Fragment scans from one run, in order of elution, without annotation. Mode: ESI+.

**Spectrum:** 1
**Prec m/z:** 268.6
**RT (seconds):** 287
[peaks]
60.2 <44%>, 89.0 <59%>, 90.3 <68%>, 111.1 <43%>, 125.0 <54%>
126.0 <42%>, 153.0 <49%>, 164.1 <65%>, 177.1 <53%>, 178.1 <56%>
186.0 <53%>, 187.1 <55%>, 190.1 <54%>, 197.0 <51%>, 205.1 <44%>
206.5 <60%>, 207.9 <59%>, 221.1 <62%>, 224.0 <52%>, 225.1 <100%>
225.1 <44%>, 229.0 <60%>, 232.0 <49%>, 234.2 <45%>, 236.9 <51%>
237.0 <46%>, 240.0 <48%>, 249.5 <63%>

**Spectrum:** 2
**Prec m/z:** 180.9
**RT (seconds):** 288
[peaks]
99.9 <13%>, 119.0 <46%>, 120.9 <42%>, 134.9 <100%>, 153.0 <46%>
154.9 <48%>, 159.6 <5%>, 161.9 <30%>, 165.0 <50%>, 169.9 <33%>

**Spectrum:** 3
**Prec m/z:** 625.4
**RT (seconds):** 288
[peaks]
67.9 <43%>, 100.0 <32%>, 116.1 <100%>, 127.0 <44%>, 158.1 <46%>
165.1 <31%>, 176.1 <32%>, 185.1 <33%>, 192.1 <41%>, 253.2 <36%>
286.2 <34%>, 307.1 <41%>, 308.1 <31%>, 368.8 <34%>, 376.0 <30%>
380.2 <33%>, 397.1 <30%>, 440.1 <30%>, 442.3 <32%>, 443.0 <39%>
452.1 <39%>, 454.2 <36%>, 464.1 <34%>, 484.4 <32%>, 486.2 <32%>
489.4 <35%>, 538.2 <35%>, 625.4 <61%>

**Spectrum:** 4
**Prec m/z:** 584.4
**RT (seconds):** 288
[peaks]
49.6 <8%>, 63.7 <7%>, 88.6 <7%>, 89.5 <8%>, 98.1 <24%>
113.1 <9%>, 116.1 <60%>, 116.1 <12%>, 118.1 <7%>, 126.0 <7%>
144.1 <17%>, 158.1 <100%>, 171.1 <7%>, 181.1 <7%>, 188.8 <7%>
205.1 <8%>, 221.6 <8%>, 323.2 <7%>, 365.2 <7%>, 370.9 <7%>
380.2 <7%>, 403.7 <8%>, 406.1 <7%>, 436.4 <8%>, 452.4 <7%>
517.3 <7%>, 525.2 <7%>, 582.4 <8%>

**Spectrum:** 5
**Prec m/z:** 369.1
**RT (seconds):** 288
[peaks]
54.9 <39%>, 104.7 <45%>, 116.1 <36%>, 124.6 <39%>, 158.1 <87%>
162.0 <50%>, 189.1 <35%>, 194.1 <39%>, 202.1 <38%>, 202.1 <43%>
206.1 <37%>, 212.9 <36%>, 219.1 <49%>, 222.6 <42%>, 224.0 <39%>
245.1 <65%>, 246.1 <41%>, 249.1 <49%>, 252.9 <40%>, 262.0 <39%>
269.1 <37%>, 273.1 <38%>, 273.3 <42%>, 290.1 <41%>, 291.1 <100%>
297.9 <41%>, 320.1 <41%>, 329.9 <43%>

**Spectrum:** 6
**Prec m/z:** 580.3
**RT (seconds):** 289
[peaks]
47.5 <18%>, 51.8 <18%>, 58.6 <17%>, 98.1 <25%>, 100.1 <16%>
112.0 <17%>, 116.1 <25%>, 116.1 <16%>, 144.1 <19%>, 152.1 <15%>
158.1 <100%>, 158.1 <19%>, 166.1 <16%>, 171.1 <17%>, 213.1 <17%>
215.1 <18%>, 248.1 <15%>, 280.1 <25%>, 293.2 <16%>, 310.6 <21%>
311.1 <15%>, 322.1 <16%>, 323.6 <19%>, 329.9 <19%>, 405.7 <17%>
416.2 <19%>, 513.5 <16%>, 526.3 <18%>

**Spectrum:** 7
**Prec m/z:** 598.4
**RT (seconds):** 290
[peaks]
47.2 <2%>, 51.0 <2%>, 53.7 <3%>, 78.7 <3%>, 98.1 <23%>
105.1 <3%>, 113.1 <11%>, 114.1 <7%>, 116.1 <38%>, 116.1 <15%>
117.1 <3%>, 117.1 <3%>, 128.1 <3%>, 133.1 <3%>, 144.1 <3%>
157.1 <5%>, 158.1 <100%>, 159.1 <11%>, 161.1 <2%>, 173.1 <3%>
203.1 <3%>, 204.1 <3%>, 301.2 <2%>, 371.2 <3%>, 429.5 <2%>
449.3 <2%>, 541.9 <2%>, 598.3 <3%>

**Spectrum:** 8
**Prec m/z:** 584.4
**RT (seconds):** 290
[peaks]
45.5 <11%>, 48.3 <13%>, 72.1 <10%>, 95.1 <11%>, 113.1 <16%>
116.1 <30%>, 123.6 <11%>, 143.1 <11%>, 144.1 <16%>, 144.1 <19%>
145.7 <14%>, 155.1 <11%>, 156.1 <14%>, 158.1 <100%>, 159.1 <23%>
163.1 <17%>, 168.1 <11%>, 225.1 <11%>, 238.2 <12%>, 241.1 <11%>
241.1 <11%>, 288.6 <13%>, 349.1 <11%>, 352.2 <10%>, 431.2 <11%>
441.8 <12%>, 454.8 <11%>, 485.3 <10%>

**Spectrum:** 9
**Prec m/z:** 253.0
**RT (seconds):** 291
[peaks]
69.6 <35%>, 71.1 <28%>, 80.5 <26%>, 89.7 <26%>, 120.3 <25%>
134.0 <29%>, 139.0 <27%>, 142.0 <28%>, 157.1 <24%>, 159.0 <24%>
178.1 <23%>, 180.7 <24%>, 180.9 <28%>, 181.9 <25%>, 185.0 <22%>
185.9 <29%>, 188.4 <30%>, 198.9 <77%>, 208.9 <26%>, 216.0 <36%>
216.9 <70%>, 222.9 <22%>, 228.1 <28%>, 233.6 <27%>, 234.9 <100%>
235.9 <35%>, 240.4 <34%>, 245.1 <31%>

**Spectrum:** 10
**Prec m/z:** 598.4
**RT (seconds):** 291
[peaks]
98.1 <20%>, 99.1 <8%>, 100.1 <2%>, 100.1 <2%>, 113.1 <9%>
114.1 <3%>, 116.1 <50%>, 116.1 <19%>, 117.1 <5%>, 131.1 <2%>
140.1 <3%>, 158.1 <100%>, 159.1 <9%>, 171.1 <2%>, 193.1 <2%>
496.2 <2%>

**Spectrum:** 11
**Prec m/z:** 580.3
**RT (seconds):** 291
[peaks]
58.2 <7%>, 69.1 <10%>, 98.1 <14%>, 99.1 <8%>, 101.5 <9%>
108.9 <8%>, 113.1 <16%>, 114.1 <8%>, 116.1 <11%>, 116.1 <22%>
124.2 <10%>, 125.1 <8%>, 133.6 <9%>, 144.1 <13%>, 158.1 <100%>
159.1 <15%>, 182.1 <8%>, 189.1 <8%>, 191.1 <8%>, 205.1 <8%>
240.1 <9%>, 283.1 <8%>, 294.6 <8%>, 320.1 <12%>, 439.9 <11%>
507.0 <8%>, 512.1 <9%>, 577.2 <8%>

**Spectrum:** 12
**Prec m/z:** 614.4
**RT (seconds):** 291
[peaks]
90.8 <24%>, 98.0 <22%>, 98.1 <23%>, 113.1 <28%>, 114.0 <23%>
114.1 <47%>, 116.1 <28%>, 116.1 <23%>, 116.1 <29%>, 156.1 <23%>
158.1 <100%>, 159.1 <23%>, 171.1 <23%>, 173.1 <41%>, 174.1 <24%>
193.1 <23%>, 207.1 <25%>, 215.2 <23%>, 229.2 <23%>, 231.7 <22%>
261.1 <23%>, 276.1 <26%>, 341.1 <22%>, 400.2 <25%>, 416.2 <24%>
494.7 <27%>, 536.0 <24%>, 574.2 <27%>

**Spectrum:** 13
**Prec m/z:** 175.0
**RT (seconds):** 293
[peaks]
49.8 <41%>, 75.6 <30%>, 121.0 <35%>, 128.0 <27%>, 135.0 <70%>
138.4 <12%>, 139.0 <32%>, 144.1 <53%>, 157.0 <100%>, 158.0 <39%>
175.0 <40%>

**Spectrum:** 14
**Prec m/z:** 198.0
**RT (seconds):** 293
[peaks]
60.6 <28%>, 66.9 <22%>, 74.4 <23%>, 101.6 <30%>, 106.1 <29%>
117.9 <24%>, 120.9 <32%>, 121.0 <100%>, 123.0 <49%>, 129.0 <28%>
134.9 <20%>, 139.0 <64%>, 140.0 <25%>, 141.0 <24%>, 142.1 <25%>
153.0 <29%>, 155.9 <33%>, 157.0 <74%>, 158.0 <36%>, 158.7 <23%>
159.0 <28%>, 160.0 <28%>, 166.0 <26%>, 173.9 <27%>, 175.0 <44%>
175.0 <32%>, 177.0 <31%>, 193.0 <50%>

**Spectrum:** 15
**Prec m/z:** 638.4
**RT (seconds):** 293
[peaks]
59.3 <11%>, 61.1 <11%>, 98.1 <16%>, 116.1 <17%>, 127.0 <24%>
149.0 <11%>, 157.4 <10%>, 158.1 <18%>, 172.5 <13%>, 185.1 <100%>
186.1 <14%>, 187.1 <17%>, 189.1 <10%>, 207.1 <11%>, 279.1 <14%>
307.1 <57%>, 308.1 <10%>, 309.1 <24%>, 426.8 <11%>, 433.1 <11%>
488.3 <10%>, 489.3 <10%>, 501.1 <12%>, 594.2 <26%>, 595.1 <12%>
595.2 <37%>, 601.8 <11%>, 621.7 <11%>

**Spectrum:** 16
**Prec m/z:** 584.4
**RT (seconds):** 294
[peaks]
56.6 <2%>, 66.0 <2%>, 95.1 <4%>, 98.1 <12%>, 100.1 <5%>
102.1 <10%>, 113.1 <6%>, 114.1 <7%>, 116.1 <36%>, 116.1 <17%>
117.1 <5%>, 117.1 <2%>, 133.1 <3%>, 144.1 <21%>, 145.1 <6%>
146.4 <2%>, 147.1 <3%>, 151.4 <2%>, 158.1 <100%>, 159.1 <10%>
191.1 <2%>, 227.6 <2%>, 236.1 <2%>, 243.1 <2%>, 243.5 <2%>
293.6 <2%>, 504.7 <2%>, 581.3 <2%>

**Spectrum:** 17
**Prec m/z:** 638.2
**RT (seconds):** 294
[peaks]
55.3 <11%>, 111.7 <9%>, 126.0 <15%>, 127.0 <34%>, 141.1 <10%>
157.1 <12%>, 157.1 <10%>, 158.1 <17%>, 184.1 <9%>, 184.1 <12%>
185.1 <100%>, 186.1 <41%>, 187.1 <13%>, 241.1 <9%>, 251.1 <14%>
263.1 <13%>, 268.0 <9%>, 278.9 <9%>, 279.1 <13%>, 307.1 <32%>
307.1 <12%>, 308.1 <25%>, 319.1 <10%>, 433.1 <21%>, 509.0 <9%>
573.0 <9%>, 594.2 <26%>, 595.2 <12%>

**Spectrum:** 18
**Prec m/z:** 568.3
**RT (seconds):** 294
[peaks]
52.1 <29%>, 53.0 <32%>, 68.7 <35%>, 75.2 <34%>, 98.1 <31%>
106.1 <33%>, 116.1 <65%>, 136.1 <33%>, 143.0 <33%>, 144.1 <62%>
144.1 <33%>, 158.1 <100%>, 177.1 <30%>, 180.6 <36%>, 186.1 <30%>
213.2 <33%>, 217.1 <29%>, 225.2 <29%>, 229.1 <30%>, 273.2 <31%>
279.1 <30%>, 283.1 <31%>, 302.5 <31%>, 350.8 <42%>, 353.1 <34%>
429.2 <32%>, 475.2 <31%>, 528.2 <35%>

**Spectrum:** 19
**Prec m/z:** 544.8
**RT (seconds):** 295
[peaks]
50.2 <39%>, 77.2 <35%>, 88.1 <38%>, 95.0 <42%>, 98.1 <35%>
100.0 <36%>, 102.1 <76%>, 113.1 <36%>, 135.6 <42%>, 137.1 <35%>
144.1 <37%>, 158.1 <98%>, 183.1 <36%>, 201.1 <100%>, 203.1 <35%>
226.5 <37%>, 243.1 <43%>, 282.0 <37%>, 310.1 <38%>, 330.5 <39%>
348.5 <69%>, 378.0 <42%>, 394.2 <40%>, 433.9 <38%>, 446.8 <40%>
447.3 <39%>, 477.0 <40%>, 483.8 <40%>

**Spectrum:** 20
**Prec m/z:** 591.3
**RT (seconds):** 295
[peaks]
116.1 <73%>, 116.1 <45%>, 132.1 <39%>, 143.7 <35%>, 155.6 <41%>
158.1 <100%>, 159.1 <68%>, 175.0 <36%>, 184.1 <38%>, 201.1 <35%>
209.1 <35%>, 226.1 <39%>, 240.1 <36%>, 245.0 <37%>, 265.1 <41%>
278.1 <41%>, 279.1 <36%>, 279.1 <39%>, 284.2 <39%>, 310.1 <35%>
312.6 <35%>, 338.7 <43%>, 347.2 <38%>, 352.1 <41%>, 364.1 <50%>
376.1 <35%>, 383.1 <39%>, 397.6 <41%>

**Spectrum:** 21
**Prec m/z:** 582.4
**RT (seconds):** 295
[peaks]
48.0 <5%>, 48.3 <6%>, 77.8 <5%>, 95.1 <4%>, 98.1 <14%>
102.1 <5%>, 102.1 <5%>, 109.1 <5%>, 113.1 <8%>, 116.1 <36%>
116.1 <18%>, 117.1 <8%>, 128.3 <5%>, 144.1 <16%>, 157.1 <5%>
158.1 <100%>, 158.9 <5%>, 159.1 <15%>, 188.0 <5%>, 195.1 <5%>
274.1 <5%>, 324.8 <5%>, 348.2 <5%>, 393.3 <5%>, 404.1 <5%>
463.3 <5%>, 497.2 <5%>, 552.7 <5%>

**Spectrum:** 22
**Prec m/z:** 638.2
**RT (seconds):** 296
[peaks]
45.2 <20%>, 57.6 <21%>, 79.8 <22%>, 116.1 <28%>, 116.1 <45%>
126.0 <27%>, 127.0 <27%>, 147.1 <21%>, 147.1 <23%>, 158.1 <100%>
159.1 <28%>, 173.1 <19%>, 185.1 <99%>, 186.1 <27%>, 187.1 <28%>
263.1 <21%>, 297.2 <20%>, 304.1 <20%>, 307.1 <69%>, 308.1 <34%>
326.6 <20%>, 404.1 <22%>, 428.7 <19%>, 436.2 <20%>, 464.2 <19%>
464.5 <20%>, 570.8 <22%>, 595.2 <34%>

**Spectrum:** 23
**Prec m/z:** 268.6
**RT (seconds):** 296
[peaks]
50.3 <37%>, 119.4 <31%>, 126.0 <100%>, 127.0 <33%>, 127.1 <63%>
137.1 <32%>, 152.0 <51%>, 158.1 <36%>, 168.0 <32%>, 170.1 <31%>
172.1 <32%>, 175.0 <31%>, 175.1 <35%>, 178.1 <51%>, 179.1 <40%>
181.1 <63%>, 185.1 <89%>, 187.1 <33%>, 190.1 <32%>, 192.1 <38%>
197.1 <31%>, 210.4 <38%>, 216.1 <34%>, 233.1 <42%>, 234.1 <31%>
237.1 <49%>, 239.1 <32%>, 249.1 <31%>

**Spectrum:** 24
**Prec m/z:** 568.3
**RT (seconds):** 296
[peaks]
48.1 <33%>, 55.0 <31%>, 62.5 <35%>, 87.1 <37%>, 94.7 <30%>
98.1 <31%>, 101.8 <30%>, 109.1 <33%>, 143.2 <35%>, 144.1 <61%>
145.1 <35%>, 158.1 <100%>, 159.1 <38%>, 201.1 <44%>, 207.1 <34%>
244.1 <32%>, 291.1 <51%>, 322.8 <31%>, 343.1 <30%>, 384.9 <42%>
403.2 <62%>, 418.2 <31%>, 443.0 <40%>, 461.8 <45%>, 471.4 <36%>
483.2 <42%>, 547.7 <35%>, 566.8 <31%>

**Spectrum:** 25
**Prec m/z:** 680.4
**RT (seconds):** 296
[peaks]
97.6 <39%>, 98.1 <37%>, 116.1 <56%>, 131.1 <37%>, 139.1 <30%>
141.0 <32%>, 143.1 <34%>, 148.1 <44%>, 158.1 <100%>, 159.1 <69%>
218.1 <31%>, 244.0 <46%>, 244.1 <32%>, 264.1 <37%>, 276.1 <34%>
291.1 <42%>, 367.2 <42%>, 381.1 <38%>, 401.2 <50%>, 409.2 <32%>
415.1 <31%>, 428.1 <30%>, 457.3 <34%>, 479.2 <45%>, 530.2 <31%>
552.1 <32%>, 596.2 <36%>, 613.3 <31%>

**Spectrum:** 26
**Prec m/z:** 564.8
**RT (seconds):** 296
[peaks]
64.7 <27%>, 86.6 <23%>, 98.1 <37%>, 100.1 <23%>, 116.1 <100%>
128.1 <21%>, 144.1 <23%>, 145.1 <22%>, 157.8 <24%>, 158.1 <54%>
171.1 <22%>, 183.2 <22%>, 195.1 <23%>, 196.1 <24%>, 199.1 <23%>
201.1 <36%>, 201.1 <21%>, 219.1 <26%>, 233.1 <24%>, 294.6 <21%>
383.3 <23%>, 425.3 <22%>, 425.5 <23%>, 433.7 <23%>, 433.8 <23%>
451.5 <23%>, 483.2 <23%>, 485.3 <26%>

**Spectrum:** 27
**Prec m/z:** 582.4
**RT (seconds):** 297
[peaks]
51.6 <7%>, 59.4 <5%>, 66.6 <5%>, 73.4 <6%>, 80.3 <5%>
97.7 <7%>, 98.1 <6%>, 103.2 <5%>, 113.1 <5%>, 114.1 <6%>
115.0 <6%>, 116.0 <6%>, 116.1 <48%>, 116.1 <12%>, 116.1 <5%>
117.1 <6%>, 144.1 <7%>, 158.1 <5%>, 158.1 <100%>, 159.1 <16%>
169.1 <5%>, 201.1 <5%>, 202.1 <6%>, 258.1 <5%>, 299.9 <5%>
300.2 <6%>, 367.2 <6%>, 526.7 <6%>

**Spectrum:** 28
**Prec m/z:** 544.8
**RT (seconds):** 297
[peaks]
56.2 <18%>, 64.1 <18%>, 98.8 <20%>, 102.1 <29%>, 116.1 <18%>
144.1 <51%>, 158.1 <52%>, 165.1 <29%>, 171.1 <18%>, 201.1 <100%>
201.7 <21%>, 202.1 <23%>, 226.2 <21%>, 247.1 <20%>, 283.1 <19%>
293.1 <18%>, 310.1 <18%>, 311.5 <20%>, 321.5 <20%>, 339.5 <17%>
354.2 <18%>, 395.5 <18%>, 433.9 <21%>, 454.9 <20%>, 509.7 <18%>
543.3 <20%>, 544.8 <18%>, 544.8 <26%>

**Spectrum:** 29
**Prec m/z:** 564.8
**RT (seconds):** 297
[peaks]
52.1 <11%>, 60.1 <9%>, 88.5 <10%>, 100.1 <10%>, 106.1 <9%>
116.1 <56%>, 135.1 <11%>, 144.1 <9%>, 158.1 <100%>, 159.1 <11%>
183.1 <15%>, 201.1 <9%>, 215.6 <10%>, 276.4 <12%>, 279.0 <9%>
281.2 <9%>, 283.1 <19%>, 283.2 <10%>, 303.8 <11%>, 347.2 <11%>
350.2 <10%>, 390.8 <12%>, 420.3 <10%>, 433.1 <10%>, 465.2 <15%>
480.3 <10%>, 483.2 <15%>, 484.2 <23%>

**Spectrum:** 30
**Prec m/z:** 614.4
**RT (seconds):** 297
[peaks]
51.2 <27%>, 109.1 <28%>, 113.1 <100%>, 116.1 <46%>, 129.1 <63%>
133.1 <43%>, 135.1 <27%>, 147.8 <28%>, 157.1 <43%>, 158.1 <57%>
161.1 <30%>, 167.1 <28%>, 173.1 <27%>, 173.1 <42%>, 179.1 <41%>
185.1 <37%>, 191.1 <29%>, 201.1 <36%>, 202.1 <31%>, 207.1 <45%>
223.1 <28%>, 273.1 <45%>, 319.1 <35%>, 320.2 <29%>, 362.1 <34%>
393.2 <29%>, 396.9 <34%>, 413.7 <29%>

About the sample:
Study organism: Actinomyces
Instrument: maXis
Study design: Fractions of extracts from 39 marine-derived actinomycete bacterial strains were analysed by LC-MS for natural product discovery. Solvent blanks are interspersed between samples. No experimental comparison is designed.
Title: ICBG Stuffs Upload
